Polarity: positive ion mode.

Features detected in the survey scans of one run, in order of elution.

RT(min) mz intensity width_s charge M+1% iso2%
16.31 746.562 8.4e1 9 - - -
16.31 568.447 7.6e1 5 - - -
16.31 497.373 7.3e1 3 - - -
16.31 652.662 6.6e1 10 - - -
16.31 703.526 6.0e1 6 - - -
16.31 458.352 6.0e1 4 - - -
16.31 791.601 4.7e1 4 - - -
16.32 697.431 1.5e2 4 - - -
16.32 609.562 1.5e2 3 - - -
16.32 588.519 1.4e2 3 - - -
16.32 335.271 1.3e2 60 - - -
16.32 582.579 1.3e2 24 - - -
16.32 627.520 1.1e2 9 - - -
16.32 464.400 1.0e2 4 - - -
16.32 553.535 9.1e1 7 - - -
16.32 671.531 8.0e1 3 - - -
16.32 217.099 5.1e1 6 - - -
16.32 442.349 4.7e1 3 - - -
16.32 103.955 4.6e1 86 - - -
16.33 547.471 1.7e2 4 - - -
16.33 593.525 1.7e2 8 - - -
16.33 516.424 9.4e1 9 - - -
16.33 368.305 6.0e1 12 - - -
16.33 428.396 4.6e1 4 - - -
16.34 537.486 1.7e2 8 - - -
16.34 612.523 1.4e2 13 - - -
16.34 513.401 1.4e2 14 - - -
16.34 646.603 1.1e2 6 - - -
16.34 624.628 8.6e1 4 - - -
16.34 407.327 6.6e1 16 - - -
16.34 395.334 5.4e1 15 - - -
16.35 560.491 1.4e2 9 - - -
16.35 514.407 8.3e1 10 - - -
16.35 921.699 6.6e1 5 - - -
16.35 291.249 5.7e1 24 - - -
16.35 646.592 1.1e2 6 - - -
16.35 413.364 6.2e1 3 - - -
16.35 689.276 5.8e1 4 - - -
16.35 369.303 4.4e1 3 - - -
16.36 622.270 1.1e2 4 - - -
16.36 673.275 9.0e1 4 - - -
16.36 184.983 7.5e1 17 - - -
16.36 638.263 7.3e1 3 - - -
16.36 726.622 6.6e1 8 - - -
16.36 645.238 6.4e1 4 - - -
16.36 969.655 6.1e1 6 - - -
16.36 695.574 5.6e1 5 - - -
16.36 444.333 5.3e1 5 - - -
16.36 663.205 5.2e1 2 - - -
16.36 1125.717 4.4e1 4 - - -
16.36 143.957 4.2e1 5 - - -
16.37 636.612 1.2e2 8 - - -
16.37 623.280 1.1e2 3 - - -
16.37 671.262 1.1e2 4 1 53 -
16.37 964.704 1.0e2 7 - - -
16.37 621.264 8.6e1 4 - - -
16.37 470.451 6.7e1 7 - - -
16.37 392.296 6.4e1 5 - - -
16.37 978.726 4.1e1 4 - - -
16.38 563.507 1.5e2 6 - - -
16.38 511.393 9.0e1 6 - - -
16.38 684.580 8.1e1 5 - - -
16.38 368.299 6.4e1 8 - - -
16.39 498.390 1.5e2 36 - - -
16.39 602.542 1.3e2 6 - - -
16.39 429.310 8.2e1 21 - - -
16.39 458.350 5.4e1 5 - - -
16.40 604.559 1.7e2 8 - - -
16.40 920.677 1.6e2 7 1 59 -
16.40 410.344 1.5e2 80 - - -
16.40 546.475 1.4e2 13 - - -
16.40 494.452 1.3e2 4 - - -
16.40 490.413 1.1e2 7 - - -
16.40 553.431 9.9e1 7 - - -
16.40 925.634 9.9e1 5 - - -
16.40 526.513 9.7e1 7 - - -
16.40 389.283 8.2e1 5 - - -
16.40 355.290 7.4e1 36 - - -
16.40 379.296 1.7e2 40 - - -
16.40 537.496 1.5e2 4 - - -
16.40 596.591 1.1e2 11 - - -
16.40 450.389 1.1e2 9 - - -
16.40 926.606 8.5e1 4 - - -
16.40 413.372 6.4e1 6 - - -
16.40 313.234 6.1e1 4 - - -
16.40 363.282 6.1e1 6 - - -
16.40 934.707 6.0e1 6 - - -
16.40 375.265 5.0e1 6 - - -
16.40 637.637 4.0e1 5 - - -
16.40 760.552 3.8e1 4 - - -
16.41 561.484 1.7e2 4 - - -
16.41 585.483 1.5e2 8 - - -
16.41 613.501 1.4e2 13 - - -
16.41 565.527 1.4e2 5 - - -
16.41 632.584 1.4e2 5 - - -
16.41 464.394 1.2e2 6 - - -
16.41 881.615 1.1e2 6 1 64 -
16.41 476.394 1.1e2 17 - - -
16.41 684.566 9.6e1 3 - - -
16.41 419.328 9.0e1 6 - - -
